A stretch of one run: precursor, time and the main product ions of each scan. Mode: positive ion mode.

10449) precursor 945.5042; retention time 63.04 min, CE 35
	mz 421.368 intens 54
	mz 423.455 intens 11
	mz 439.379 intens 82
	mz 457.394 intens 82
	mz 553.348 intens 13
	mz 579.370 intens 14
	mz 597.364 intens 27
	mz 615.296 intens 100
	mz 632.950 intens 11
	mz 747.361 intens 16

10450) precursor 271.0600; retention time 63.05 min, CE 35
	mz 145.046 intens 19
	mz 149.013 intens 26
	mz 152.922 intens 98
	mz 159.015 intens 23
	mz 187.067 intens 10
	mz 215.139 intens 100
	mz 216.093 intens 9
	mz 225.021 intens 19
	mz 243.131 intens 91
	mz 253.133 intens 52

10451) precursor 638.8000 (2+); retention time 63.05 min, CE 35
	mz 566.377 intens 100
	mz 570.537 intens 38

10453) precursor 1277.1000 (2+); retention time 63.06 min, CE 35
	mz 598.332 intens 19
	mz 1854.056 intens 67
	mz 1887.180 intens 25
	mz 1906.413 intens 24
	mz 1918.665 intens 48
	mz 1933.625 intens 23
	mz 1938.880 intens 20
	mz 1951.034 intens 100
	mz 1954.979 intens 20
	mz 1990.045 intens 20

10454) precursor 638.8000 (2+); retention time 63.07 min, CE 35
	mz 340.976 intens 89
	mz 477.471 intens 27
	mz 481.172 intens 66
	mz 509.481 intens 19
	mz 582.635 intens 30
	mz 724.640 intens 100
	mz 1068.502 intens 23

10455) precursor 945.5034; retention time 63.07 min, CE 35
	mz 421.307 intens 45
	mz 422.273 intens 23
	mz 438.654 intens 22
	mz 439.345 intens 73
	mz 457.393 intens 72
	mz 458.341 intens 38
	mz 597.387 intens 49
	mz 598.397 intens 32
	mz 615.283 intens 100
	mz 616.324 intens 42

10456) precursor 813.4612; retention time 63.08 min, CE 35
	mz 423.303 intens 12
	mz 439.250 intens 19
	mz 440.356 intens 30
	mz 458.323 intens 57
	mz 459.505 intens 9
	mz 472.168 intens 9
	mz 598.342 intens 23
	mz 616.410 intens 100
	mz 617.313 intens 48
	mz 651.760 intens 9

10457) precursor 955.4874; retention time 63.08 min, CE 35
	mz 628.616 intens 100
	mz 909.902 intens 65

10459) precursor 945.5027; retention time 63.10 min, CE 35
	mz 299.135 intens 43
	mz 379.184 intens 48
	mz 403.769 intens 42
	mz 440.429 intens 100
	mz 458.341 intens 98
	mz 572.392 intens 57
	mz 598.323 intens 96
	mz 615.571 intens 62
	mz 616.408 intens 58
	mz 765.885 intens 57

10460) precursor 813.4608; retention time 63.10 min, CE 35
	mz 422.401 intens 30
	mz 439.324 intens 34
	mz 440.284 intens 50
	mz 457.494 intens 56
	mz 458.341 intens 68
	mz 459.327 intens 28
	mz 598.420 intens 26
	mz 615.406 intens 43
	mz 616.325 intens 100
	mz 617.267 intens 43

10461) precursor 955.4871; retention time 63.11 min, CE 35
	mz 302.687 intens 28
	mz 482.351 intens 18
	mz 611.150 intens 100
	mz 809.039 intens 29
	mz 863.386 intens 40
	mz 869.446 intens 21
	mz 877.634 intens 18

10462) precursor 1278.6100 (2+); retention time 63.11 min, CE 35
	mz 1933.053 intens 12
	mz 1948.215 intens 16
	mz 1955.532 intens 16
	mz 1959.781 intens 31
	mz 1963.851 intens 100
	mz 1978.453 intens 11
	mz 1989.695 intens 31
	mz 1995.023 intens 39
	mz 1995.929 intens 10
	mz 1996.713 intens 25

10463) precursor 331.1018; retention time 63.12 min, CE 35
	mz 108.952 intens 25
	mz 118.874 intens 1
	mz 164.977 intens 4
	mz 167.936 intens 4
	mz 168.918 intens 100
	mz 210.845 intens 59
	mz 229.073 intens 4
	mz 253.152 intens 3
	mz 270.773 intens 4

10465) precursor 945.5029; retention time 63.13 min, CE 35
	mz 421.378 intens 31
	mz 422.303 intens 59
	mz 439.218 intens 47
	mz 440.389 intens 87
	mz 457.173 intens 74
	mz 458.406 intens 43
	mz 597.394 intens 44
	mz 598.403 intens 54
	mz 615.251 intens 100
	mz 616.352 intens 85

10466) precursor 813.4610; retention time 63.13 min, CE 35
	mz 440.376 intens 49
	mz 441.461 intens 27
	mz 457.449 intens 37
	mz 458.383 intens 41
	mz 459.330 intens 58
	mz 598.322 intens 32
	mz 599.394 intens 48
	mz 615.461 intens 32
	mz 616.291 intens 75
	mz 617.324 intens 100

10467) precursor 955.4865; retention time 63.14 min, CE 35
	mz 272.991 intens 35
	mz 274.263 intens 18
	mz 583.221 intens 26
	mz 611.209 intens 70
	mz 628.630 intens 46
	mz 629.367 intens 25
	mz 647.177 intens 15
	mz 721.095 intens 100
	mz 808.698 intens 74

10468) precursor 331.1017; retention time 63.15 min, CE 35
	mz 168.905 intens 100
	mz 197.930 intens 2
	mz 206.255 intens 7
	mz 210.869 intens 21
	mz 289.001 intens 4
	mz 299.233 intens 3
	mz 303.330 intens 4

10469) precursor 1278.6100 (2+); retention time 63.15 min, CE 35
	mz 1823.446 intens 12
	mz 1866.535 intens 11
	mz 1873.320 intens 14
	mz 1912.788 intens 16
	mz 1929.349 intens 32
	mz 1973.160 intens 20
	mz 1973.998 intens 34
	mz 1990.572 intens 100
	mz 1991.665 intens 9
	mz 1999.400 intens 7

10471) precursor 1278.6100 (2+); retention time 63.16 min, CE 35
	mz 1908.496 intens 56
	mz 1917.498 intens 75
	mz 1944.105 intens 61
	mz 1957.562 intens 31
	mz 1963.063 intens 63
	mz 1966.217 intens 29
	mz 1972.009 intens 14
	mz 1981.765 intens 21
	mz 1995.874 intens 100
	mz 1996.553 intens 49

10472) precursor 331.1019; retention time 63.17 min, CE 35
	mz 109.064 intens 9
	mz 126.853 intens 4
	mz 168.864 intens 100
	mz 177.165 intens 6
	mz 206.964 intens 4
	mz 210.955 intens 30
	mz 259.298 intens 3
	mz 289.343 intens 3
	mz 303.227 intens 5
	mz 313.259 intens 18

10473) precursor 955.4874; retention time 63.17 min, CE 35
	mz 346.306 intens 20
	mz 810.578 intens 28
	mz 910.500 intens 35
	mz 933.226 intens 100

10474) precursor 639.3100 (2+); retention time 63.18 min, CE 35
	mz 340.772 intens 34
	mz 892.567 intens 100
	mz 956.474 intens 73
	mz 1047.105 intens 21
	mz 1085.628 intens 57

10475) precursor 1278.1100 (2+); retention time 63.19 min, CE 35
	mz 1878.094 intens 18
	mz 1893.654 intens 30
	mz 1929.765 intens 16
	mz 1970.836 intens 12
	mz 1972.966 intens 38
	mz 1977.060 intens 100
	mz 1982.110 intens 13
	mz 1984.334 intens 18
	mz 1985.197 intens 13
	mz 1999.830 intens 14

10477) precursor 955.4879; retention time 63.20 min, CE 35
	mz 384.244 intens 51
	mz 397.213 intens 40
	mz 564.409 intens 100

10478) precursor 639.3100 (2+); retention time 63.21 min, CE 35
	mz 491.337 intens 100
	mz 621.351 intens 18
	mz 635.789 intens 13
	mz 1020.305 intens 34
	mz 1119.618 intens 23

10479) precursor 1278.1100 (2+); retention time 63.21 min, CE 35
	mz 1826.111 intens 48
	mz 1888.086 intens 38
	mz 1897.936 intens 49
	mz 1926.274 intens 100
	mz 1970.599 intens 82
	mz 1979.336 intens 80
	mz 1983.229 intens 63
	mz 1990.944 intens 44
	mz 1993.254 intens 63
	mz 1996.442 intens 63

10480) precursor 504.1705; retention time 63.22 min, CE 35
	mz 156.004 intens 14
	mz 168.853 intens 100
	mz 173.977 intens 2
	mz 211.001 intens 55
	mz 270.723 intens 51
	mz 330.328 intens 8
	mz 330.936 intens 52
	mz 413.909 intens 2
	mz 444.245 intens 3
	mz 486.154 intens 3

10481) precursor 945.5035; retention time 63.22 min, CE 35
	mz 440.377 intens 91
	mz 457.133 intens 48
	mz 589.055 intens 100
	mz 768.039 intens 83
	mz 804.816 intens 78

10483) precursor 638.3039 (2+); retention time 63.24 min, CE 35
	mz 571.329 intens 37
	mz 621.369 intens 100
	mz 799.641 intens 33

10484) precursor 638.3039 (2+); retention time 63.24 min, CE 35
	mz 469.057 intens 31
	mz 529.082 intens 27
	mz 620.940 intens 25
	mz 621.591 intens 100

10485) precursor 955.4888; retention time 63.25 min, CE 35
	mz 633.167 intens 29
	mz 798.759 intens 100

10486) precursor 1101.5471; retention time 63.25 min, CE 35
	mz 788.321 intens 19
	mz 801.787 intens 100
	mz 970.068 intens 44

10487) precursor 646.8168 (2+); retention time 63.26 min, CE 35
	mz 262.900 intens 20
	mz 409.272 intens 30
	mz 521.187 intens 22
	mz 542.389 intens 36
	mz 559.638 intens 28
	mz 590.154 intens 34
	mz 593.246 intens 45
	mz 628.187 intens 77
	mz 629.581 intens 14
	mz 764.160 intens 100

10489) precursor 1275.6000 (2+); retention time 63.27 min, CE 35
	mz 1910.661 intens 9
	mz 1924.109 intens 54
	mz 1929.711 intens 7
	mz 1940.490 intens 100
	mz 1944.112 intens 24
	mz 1970.341 intens 9
	mz 1973.880 intens 46
	mz 1977.918 intens 23
	mz 1980.614 intens 20
	mz 1985.482 intens 20

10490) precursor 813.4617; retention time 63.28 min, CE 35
	mz 351.182 intens 3
	mz 381.359 intens 3
	mz 403.487 intens 2
	mz 421.444 intens 26
	mz 439.374 intens 55
	mz 457.290 intens 78
	mz 579.401 intens 7
	mz 597.354 intens 32
	mz 615.236 intens 100
	mz 632.992 intens 19

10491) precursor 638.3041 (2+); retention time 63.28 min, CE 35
	mz 236.673 intens 100
	mz 253.457 intens 81
	mz 254.840 intens 30
	mz 424.306 intens 35
	mz 476.771 intens 79
	mz 580.785 intens 36
	mz 582.106 intens 16
	mz 620.580 intens 61
	mz 843.188 intens 40

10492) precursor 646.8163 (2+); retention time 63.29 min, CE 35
	mz 424.164 intens 18
	mz 427.534 intens 15
	mz 466.333 intens 14
	mz 487.688 intens 11
	mz 597.258 intens 12
	mz 607.044 intens 38
	mz 610.662 intens 15
	mz 615.674 intens 36
	mz 772.351 intens 100
	mz 860.723 intens 14

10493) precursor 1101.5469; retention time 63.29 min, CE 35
	mz 510.485 intens 65
	mz 805.979 intens 75
	mz 903.052 intens 39
	mz 1039.371 intens 40
	mz 1079.108 intens 100

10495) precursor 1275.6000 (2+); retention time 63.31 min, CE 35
	mz 1824.196 intens 42
	mz 1891.288 intens 13
	mz 1908.981 intens 17
	mz 1934.115 intens 62
	mz 1958.284 intens 29
	mz 1965.349 intens 14
	mz 1966.926 intens 28
	mz 1986.247 intens 19
	mz 1993.867 intens 13
	mz 1996.289 intens 100

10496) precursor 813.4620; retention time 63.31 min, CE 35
	mz 365.203 intens 2
	mz 381.388 intens 3
	mz 421.313 intens 26
	mz 439.298 intens 45
	mz 457.249 intens 69
	mz 579.394 intens 8
	mz 597.342 intens 26
	mz 615.258 intens 100
	mz 631.825 intens 2
	mz 633.109 intens 22

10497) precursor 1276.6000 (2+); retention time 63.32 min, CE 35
	mz 615.211 intens 6
	mz 1942.593 intens 23
	mz 1960.782 intens 7
	mz 1970.095 intens 11
	mz 1984.659 intens 4
	mz 1988.670 intens 11
	mz 1991.038 intens 5
	mz 1992.818 intens 23
	mz 1995.359 intens 50
	mz 1998.764 intens 100

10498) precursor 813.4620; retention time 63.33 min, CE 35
	mz 365.284 intens 3
	mz 381.300 intens 2
	mz 421.406 intens 20
	mz 439.293 intens 45
	mz 457.253 intens 64
	mz 474.512 intens 3
	mz 579.392 intens 8
	mz 597.332 intens 24
	mz 615.268 intens 100
	mz 632.964 intens 14

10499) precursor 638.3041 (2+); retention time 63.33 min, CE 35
	mz 256.034 intens 92
	mz 310.980 intens 52
	mz 315.378 intens 100
	mz 404.548 intens 78
	mz 491.458 intens 47
	mz 518.506 intens 56
	mz 584.647 intens 42
	mz 602.289 intens 36
	mz 620.998 intens 48
	mz 916.970 intens 50

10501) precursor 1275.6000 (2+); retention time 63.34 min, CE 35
	mz 1860.973 intens 48
	mz 1890.216 intens 39
	mz 1953.859 intens 30
	mz 1954.896 intens 16
	mz 1965.393 intens 18
	mz 1972.474 intens 30
	mz 1988.894 intens 17
	mz 1990.966 intens 100
	mz 1992.396 intens 31
	mz 1996.324 intens 29

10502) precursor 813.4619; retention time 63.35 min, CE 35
	mz 381.425 intens 6
	mz 399.453 intens 3
	mz 421.316 intens 30
	mz 439.361 intens 56
	mz 457.270 intens 71
	mz 579.362 intens 9
	mz 597.355 intens 29
	mz 615.247 intens 100
	mz 632.546 intens 6
	mz 633.213 intens 21

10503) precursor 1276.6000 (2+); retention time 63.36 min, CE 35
	mz 1864.299 intens 15
	mz 1895.334 intens 4
	mz 1907.250 intens 8
	mz 1932.042 intens 3
	mz 1974.457 intens 5
	mz 1975.407 intens 100
	mz 1976.699 intens 4
	mz 1988.277 intens 19
	mz 1990.962 intens 3
	mz 1998.638 intens 2

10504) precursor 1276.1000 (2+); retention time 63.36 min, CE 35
	mz 1899.470 intens 100
	mz 1921.115 intens 23
	mz 1948.927 intens 22
	mz 1975.006 intens 28
	mz 1983.164 intens 31
	mz 1984.817 intens 21
	mz 1988.340 intens 79
	mz 1990.759 intens 23
	mz 1996.602 intens 97
	mz 1999.600 intens 28

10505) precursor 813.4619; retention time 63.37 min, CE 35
	mz 421.351 intens 27
	mz 439.314 intens 43
	mz 457.250 intens 79
	mz 458.385 intens 12
	mz 579.471 intens 8
	mz 597.285 intens 26
	mz 598.401 intens 6
	mz 615.299 intens 100
	mz 616.424 intens 7
	mz 633.173 intens 18

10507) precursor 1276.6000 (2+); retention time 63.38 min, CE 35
	mz 1842.840 intens 22
	mz 1904.859 intens 32
	mz 1907.929 intens 100
	mz 1930.039 intens 30
	mz 1934.016 intens 96
	mz 1942.912 intens 15
	mz 1960.704 intens 23
	mz 1971.095 intens 31
	mz 1983.460 intens 63
	mz 1998.803 intens 19

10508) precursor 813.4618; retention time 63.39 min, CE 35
	mz 351.231 intens 3
	mz 381.240 intens 4
	mz 421.371 intens 16
	mz 439.288 intens 47
	mz 457.284 intens 75
	mz 458.406 intens 3
	mz 579.318 intens 9
	mz 597.343 intens 36
	mz 615.267 intens 100
	mz 633.009 intens 19

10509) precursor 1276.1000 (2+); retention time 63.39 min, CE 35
	mz 1910.620 intens 21
	mz 1923.447 intens 13
	mz 1924.289 intens 8
	mz 1926.333 intens 18
	mz 1930.945 intens 6
	mz 1938.629 intens 7
	mz 1979.146 intens 18
	mz 1986.529 intens 6
	mz 1990.088 intens 100
	mz 1996.738 intens 14

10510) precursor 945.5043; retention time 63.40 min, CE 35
	mz 421.453 intens 45
	mz 439.290 intens 66
	mz 457.319 intens 34
	mz 553.466 intens 11
	mz 571.169 intens 9
	mz 579.477 intens 12
	mz 597.338 intens 34
	mz 615.363 intens 100
	mz 711.269 intens 11
	mz 747.192 intens 9

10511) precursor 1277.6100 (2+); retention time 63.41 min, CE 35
	mz 1863.189 intens 36
	mz 1872.076 intens 36
	mz 1879.379 intens 34
	mz 1938.151 intens 17
	mz 1943.125 intens 35
	mz 1966.573 intens 15
	mz 1983.993 intens 94
	mz 1985.694 intens 100
	mz 1996.401 intens 39
	mz 1998.747 intens 40

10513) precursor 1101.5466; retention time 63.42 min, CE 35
	mz 558.496 intens 12
	mz 764.281 intens 18
	mz 793.344 intens 19
	mz 835.913 intens 18
	mz 1043.270 intens 24
	mz 1079.258 intens 100

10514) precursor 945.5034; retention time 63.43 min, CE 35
	mz 381.347 intens 14
	mz 421.353 intens 49
	mz 439.305 intens 100
	mz 457.331 intens 85
	mz 535.396 intens 15
	mz 571.248 intens 22
	mz 589.087 intens 15
	mz 596.875 intens 20
	mz 597.551 intens 19
	mz 615.434 intens 99

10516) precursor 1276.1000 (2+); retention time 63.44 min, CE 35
	mz 1858.525 intens 11
	mz 1861.511 intens 30
	mz 1936.305 intens 47
	mz 1966.720 intens 36
	mz 1971.496 intens 16
	mz 1982.615 intens 42
	mz 1988.978 intens 18
	mz 1989.941 intens 100
	mz 1995.639 intens 12
	mz 1997.631 intens 33

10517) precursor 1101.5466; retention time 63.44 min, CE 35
	mz 394.814 intens 43
	mz 503.927 intens 38
	mz 612.352 intens 28
	mz 803.105 intens 100
	mz 1084.693 intens 58

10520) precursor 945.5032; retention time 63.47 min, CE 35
	mz 421.228 intens 48
	mz 439.278 intens 52
	mz 441.282 intens 11
	mz 457.288 intens 52
	mz 535.675 intens 11
	mz 553.308 intens 12
	mz 597.304 intens 50
	mz 614.766 intens 16
	mz 615.469 intens 100
	mz 747.437 intens 10

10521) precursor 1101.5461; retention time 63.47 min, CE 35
	mz 1024.855 intens 95
	mz 1098.664 intens 100

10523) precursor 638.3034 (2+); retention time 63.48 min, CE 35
	mz 354.079 intens 51
	mz 383.562 intens 25
	mz 389.221 intens 37
	mz 411.236 intens 31
	mz 526.144 intens 63
	mz 532.478 intens 30
	mz 549.754 intens 80
	mz 595.065 intens 51
	mz 601.943 intens 100
	mz 609.280 intens 74

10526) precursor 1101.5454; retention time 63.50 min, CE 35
	mz 779.704 intens 10
	mz 861.392 intens 14
	mz 989.235 intens 48
	mz 1049.907 intens 100

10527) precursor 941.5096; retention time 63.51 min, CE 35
	mz 422.881 intens 19
	mz 424.709 intens 23
	mz 460.833 intens 33
	mz 579.867 intens 29
	mz 583.775 intens 46
	mz 585.340 intens 80
	mz 597.069 intens 49
	mz 881.108 intens 65
	mz 922.526 intens 54
	mz 929.677 intens 100

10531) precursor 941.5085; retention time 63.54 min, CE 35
	mz 439.365 intens 85
	mz 441.693 intens 66
	mz 522.244 intens 67
	mz 693.538 intens 23
	mz 795.297 intens 30
	mz 808.799 intens 87
	mz 868.478 intens 100
	mz 894.264 intens 27

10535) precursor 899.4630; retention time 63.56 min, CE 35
	mz 263.256 intens 10
	mz 389.294 intens 10
	mz 443.360 intens 18
	mz 560.706 intens 16
	mz 615.500 intens 100
	mz 705.206 intens 22
	mz 764.843 intens 26
	mz 786.239 intens 33
	mz 842.619 intens 52
	mz 863.847 intens 19

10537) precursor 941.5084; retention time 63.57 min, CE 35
	mz 615.273 intens 54
	mz 708.807 intens 44
	mz 779.193 intens 44
	mz 792.450 intens 65
	mz 795.360 intens 78
	mz 825.914 intens 75
	mz 874.366 intens 100
	mz 882.813 intens 56
	mz 894.969 intens 91
	mz 900.708 intens 53

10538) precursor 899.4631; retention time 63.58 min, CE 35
	mz 343.303 intens 31
	mz 439.232 intens 29
	mz 457.116 intens 66
	mz 680.978 intens 39
	mz 717.942 intens 22
	mz 740.898 intens 52
	mz 749.981 intens 51
	mz 829.232 intens 20
	mz 871.687 intens 74
	mz 880.746 intens 100

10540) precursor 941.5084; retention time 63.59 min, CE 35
	mz 455.202 intens 33
	mz 487.382 intens 28
	mz 584.240 intens 78
	mz 691.455 intens 89
	mz 707.569 intens 48
	mz 742.831 intens 100
	mz 823.697 intens 47
	mz 840.103 intens 46
	mz 897.247 intens 30
	mz 925.310 intens 25

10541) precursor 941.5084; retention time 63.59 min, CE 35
	mz 423.728 intens 100

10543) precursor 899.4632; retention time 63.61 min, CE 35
	mz 601.426 intens 37
	mz 615.534 intens 100
	mz 679.733 intens 33
	mz 774.372 intens 42
	mz 813.431 intens 55
	mz 827.829 intens 44
	mz 837.308 intens 61
	mz 853.560 intens 98
	mz 880.787 intens 74
	mz 885.200 intens 34

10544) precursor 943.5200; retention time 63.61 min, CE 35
	mz 630.895 intens 44
	mz 679.811 intens 100
	mz 787.638 intens 54
	mz 798.700 intens 33
	mz 883.881 intens 33

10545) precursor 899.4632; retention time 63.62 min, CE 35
	mz 439.069 intens 38
	mz 598.149 intens 100
	mz 675.463 intens 32
	mz 751.656 intens 28

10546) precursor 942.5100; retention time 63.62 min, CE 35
	mz 380.335 intens 27
	mz 456.895 intens 50
	mz 633.947 intens 72
	mz 796.233 intens 100

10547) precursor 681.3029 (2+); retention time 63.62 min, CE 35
	mz 298.996 intens 42
	mz 305.698 intens 11
	mz 480.035 intens 11
	mz 531.871 intens 14
	mz 553.215 intens 100
	mz 628.882 intens 50
	mz 714.349 intens 19
	mz 961.045 intens 21
	mz 999.306 intens 35

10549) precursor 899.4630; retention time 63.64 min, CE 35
	mz 383.872 intens 22
	mz 652.139 intens 15
	mz 661.820 intens 32
	mz 723.129 intens 100
	mz 787.185 intens 67
	mz 828.894 intens 29
	mz 837.886 intens 12

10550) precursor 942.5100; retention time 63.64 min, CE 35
	mz 329.980 intens 22
	mz 439.697 intens 46
	mz 597.475 intens 100
	mz 616.194 intens 51
	mz 699.531 intens 23
	mz 766.205 intens 69
	mz 795.856 intens 32
	mz 796.505 intens 31
	mz 842.594 intens 44
	mz 924.358 intens 32

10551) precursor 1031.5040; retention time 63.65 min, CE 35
	mz 683.786 intens 100
	mz 722.284 intens 25
	mz 728.590 intens 56

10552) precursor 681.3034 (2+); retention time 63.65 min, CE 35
	mz 493.214 intens 43
	mz 512.041 intens 47
	mz 545.639 intens 32
	mz 569.098 intens 31
	mz 648.760 intens 70
	mz 654.545 intens 95
	mz 663.500 intens 100
	mz 688.323 intens 67
	mz 693.649 intens 31
	mz 945.861 intens 30

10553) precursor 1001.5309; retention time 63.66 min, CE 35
	mz 533.469 intens 100
	mz 914.927 intens 61
	mz 941.687 intens 78
	mz 955.891 intens 51
	mz 958.073 intens 18
	mz 971.170 intens 81
	mz 983.103 intens 34

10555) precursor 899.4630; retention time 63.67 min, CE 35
	mz 421.142 intens 22
	mz 515.203 intens 36
	mz 741.382 intens 29
	mz 774.739 intens 100
	mz 779.856 intens 45
	mz 793.876 intens 54
	mz 841.046 intens 9
	mz 863.013 intens 12
	mz 881.952 intens 11
	mz 882.861 intens 27

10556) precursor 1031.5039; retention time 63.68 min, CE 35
	mz 530.907 intens 24
	mz 811.552 intens 29
	mz 849.380 intens 39
	mz 995.237 intens 100

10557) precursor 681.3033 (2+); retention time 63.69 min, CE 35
	mz 307.267 intens 29
	mz 417.405 intens 26
	mz 537.822 intens 42
	mz 623.505 intens 25
	mz 626.262 intens 28
	mz 650.870 intens 24
	mz 662.569 intens 100
	mz 663.249 intens 50
	mz 935.702 intens 38
	mz 1254.558 intens 54

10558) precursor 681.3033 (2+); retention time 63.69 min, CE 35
	mz 191.061 intens 27
	mz 398.966 intens 50
	mz 491.437 intens 13
	mz 538.383 intens 28
	mz 563.215 intens 100
	mz 608.501 intens 52
	mz 625.150 intens 58
	mz 637.326 intens 39
	mz 663.668 intens 76
	mz 824.982 intens 56

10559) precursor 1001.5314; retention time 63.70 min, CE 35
	mz 516.726 intens 21
	mz 590.836 intens 100

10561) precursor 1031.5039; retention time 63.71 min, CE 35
	mz 466.797 intens 25
	mz 687.371 intens 36
	mz 725.988 intens 29
	mz 945.762 intens 20
	mz 1020.353 intens 100

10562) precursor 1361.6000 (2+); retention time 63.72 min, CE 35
	mz 1830.295 intens 7
	mz 1932.225 intens 5
	mz 1941.785 intens 23
	mz 1945.526 intens 12
	mz 1963.529 intens 7
	mz 1966.260 intens 100
	mz 1973.191 intens 46
	mz 1993.176 intens 14
	mz 1997.298 intens 8
	mz 1999.695 intens 14

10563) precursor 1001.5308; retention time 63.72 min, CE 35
	mz 337.410 intens 97
	mz 422.047 intens 100

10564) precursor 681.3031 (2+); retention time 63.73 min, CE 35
	mz 398.266 intens 19
	mz 418.006 intens 24
	mz 481.648 intens 29
	mz 595.328 intens 19
	mz 627.852 intens 100
	mz 637.414 intens 38
	mz 648.868 intens 24
	mz 663.215 intens 71
	mz 853.762 intens 47
	mz 1323.684 intens 18

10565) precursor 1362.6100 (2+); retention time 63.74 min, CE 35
	mz 1918.184 intens 24
	mz 1933.538 intens 14
	mz 1953.257 intens 30
	mz 1968.959 intens 33
	mz 1973.628 intens 13
	mz 1981.414 intens 11
	mz 1987.914 intens 16
	mz 1993.573 intens 100
	mz 1997.307 intens 11
	mz 1998.589 intens 18

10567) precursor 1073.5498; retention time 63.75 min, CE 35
	mz 538.479 intens 100

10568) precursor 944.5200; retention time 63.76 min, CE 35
	mz 617.812 intens 69
	mz 634.968 intens 63
	mz 778.186 intens 88
	mz 790.751 intens 94
	mz 798.374 intens 100
	mz 926.841 intens 43

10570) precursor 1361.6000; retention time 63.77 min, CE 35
	mz 1071.869 intens 100

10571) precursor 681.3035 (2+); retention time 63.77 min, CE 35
	mz 413.286 intens 44
	mz 465.745 intens 46
	mz 483.535 intens 45
	mz 510.789 intens 66
	mz 561.335 intens 77
	mz 615.723 intens 61
	mz 636.181 intens 100
	mz 664.128 intens 57
	mz 992.508 intens 63
	mz 1147.380 intens 55

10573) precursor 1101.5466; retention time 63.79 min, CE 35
	mz 374.178 intens 75
	mz 519.332 intens 54
	mz 893.827 intens 32
	mz 925.783 intens 100
	mz 951.346 intens 85
	mz 957.052 intens 28
	mz 1082.935 intens 55

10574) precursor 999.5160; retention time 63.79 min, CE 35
	mz 430.697 intens 50
	mz 681.516 intens 21
	mz 856.868 intens 40
	mz 914.521 intens 70
	mz 946.191 intens 100
	mz 981.172 intens 10

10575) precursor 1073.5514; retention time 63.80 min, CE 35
	mz 749.814 intens 21
	mz 848.884 intens 34
	mz 855.382 intens 100
	mz 993.678 intens 48

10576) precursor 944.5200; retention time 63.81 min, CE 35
	mz 363.768 intens 54
	mz 441.422 intens 55
	mz 797.455 intens 100
	mz 798.578 intens 54

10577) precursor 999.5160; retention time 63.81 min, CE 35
	mz 294.448 intens 81
	mz 325.536 intens 100
	mz 940.171 intens 50
	mz 954.298 intens 35

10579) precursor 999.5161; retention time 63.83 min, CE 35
	mz 609.579 intens 65
	mz 618.242 intens 22
	mz 683.748 intens 72
	mz 728.967 intens 100

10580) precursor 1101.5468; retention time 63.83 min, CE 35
	mz 1006.239 intens 100

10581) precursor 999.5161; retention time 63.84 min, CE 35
	mz 526.062 intens 100
	mz 614.643 intens 21
	mz 615.537 intens 54
	mz 665.358 intens 41
	mz 676.305 intens 32
	mz 696.453 intens 36
	mz 706.204 intens 88
	mz 812.319 intens 77

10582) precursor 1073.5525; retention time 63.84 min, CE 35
	mz 749.592 intens 100
	mz 765.490 intens 26
	mz 1009.063 intens 61
	mz 1038.380 intens 98
	mz 1049.508 intens 94

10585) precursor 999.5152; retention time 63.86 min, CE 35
	mz 319.194 intens 30
	mz 347.150 intens 16
	mz 523.334 intens 62
	mz 525.204 intens 25
	mz 631.823 intens 21
	mz 782.409 intens 70
	mz 834.660 intens 84
	mz 953.719 intens 100

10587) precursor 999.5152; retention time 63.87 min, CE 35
	mz 585.405 intens 100
	mz 954.629 intens 25

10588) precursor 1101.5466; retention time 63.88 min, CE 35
	mz 355.534 intens 100
	mz 1038.492 intens 52

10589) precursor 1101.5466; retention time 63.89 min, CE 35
	mz 434.524 intens 100
	mz 695.898 intens 36

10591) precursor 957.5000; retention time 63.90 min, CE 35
	mz 485.072 intens 19
	mz 697.132 intens 49
	mz 810.922 intens 100
	mz 820.234 intens 17
	mz 828.784 intens 92

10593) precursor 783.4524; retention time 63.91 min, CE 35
	mz 309.140 intens 34
	mz 589.167 intens 38
	mz 655.347 intens 45
	mz 700.964 intens 77
	mz 739.177 intens 100

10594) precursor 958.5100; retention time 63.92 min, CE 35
	mz 283.473 intens 100
	mz 839.292 intens 49

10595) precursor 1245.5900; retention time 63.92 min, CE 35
	mz 619.805 intens 60
	mz 740.257 intens 100
	mz 1081.597 intens 67

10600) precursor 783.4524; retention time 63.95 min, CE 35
	mz 286.976 intens 49
	mz 724.012 intens 100
	mz 764.731 intens 75

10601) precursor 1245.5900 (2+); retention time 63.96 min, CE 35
	mz 1910.844 intens 12
	mz 1930.682 intens 30
	mz 1942.069 intens 13
	mz 1956.387 intens 12
	mz 1963.065 intens 12
	mz 1966.391 intens 48
	mz 1971.167 intens 100
	mz 1981.162 intens 16
	mz 1997.470 intens 75
	mz 1998.180 intens 46

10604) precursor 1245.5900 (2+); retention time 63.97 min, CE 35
	mz 1886.150 intens 9
	mz 1916.861 intens 13
	mz 1931.700 intens 19
	mz 1933.734 intens 13
	mz 1960.903 intens 10
	mz 1970.255 intens 10
	mz 1975.934 intens 100
	mz 1979.328 intens 33
	mz 1994.058 intens 39
	mz 1995.307 intens 15

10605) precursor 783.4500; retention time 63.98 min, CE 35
	mz 360.398 intens 74
	mz 654.891 intens 36
	mz 741.061 intens 100
	mz 747.672 intens 36

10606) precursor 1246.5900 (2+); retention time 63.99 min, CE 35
	mz 1890.758 intens 95
	mz 1917.114 intens 50
	mz 1943.056 intens 62
	mz 1953.198 intens 64
	mz 1963.639 intens 61
	mz 1980.068 intens 98
	mz 1988.638 intens 100
	mz 1993.031 intens 58
	mz 1995.726 intens 84
	mz 1999.384 intens 57

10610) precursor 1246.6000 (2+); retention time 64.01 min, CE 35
	mz 1923.832 intens 60
	mz 1938.747 intens 20
	mz 1950.328 intens 31
	mz 1953.788 intens 23
	mz 1971.653 intens 100
	mz 1975.472 intens 31
	mz 1981.766 intens 31
	mz 1983.449 intens 45
	mz 1997.325 intens 25
	mz 1999.179 intens 26

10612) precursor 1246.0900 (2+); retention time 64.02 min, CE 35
	mz 1923.891 intens 35
	mz 1933.260 intens 36
	mz 1952.545 intens 12
	mz 1955.124 intens 80
	mz 1964.018 intens 100
	mz 1969.589 intens 7
	mz 1976.111 intens 11
	mz 1982.736 intens 26
	mz 1989.224 intens 11
	mz 1989.934 intens 41

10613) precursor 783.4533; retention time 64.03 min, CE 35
	mz 640.137 intens 100

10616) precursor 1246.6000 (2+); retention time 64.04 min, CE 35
	mz 1850.507 intens 37
	mz 1876.275 intens 13
	mz 1916.706 intens 16
	mz 1936.356 intens 36
	mz 1966.552 intens 20
	mz 1970.084 intens 10
	mz 1982.743 intens 24
	mz 1988.966 intens 18
	mz 1995.234 intens 100
	mz 1996.556 intens 11

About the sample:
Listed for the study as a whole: food metagenome, blank sample
MS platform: LTQ-FT (Thermo Fisher Scientific)
Run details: food: Tofu; organism: food metagenome
Study: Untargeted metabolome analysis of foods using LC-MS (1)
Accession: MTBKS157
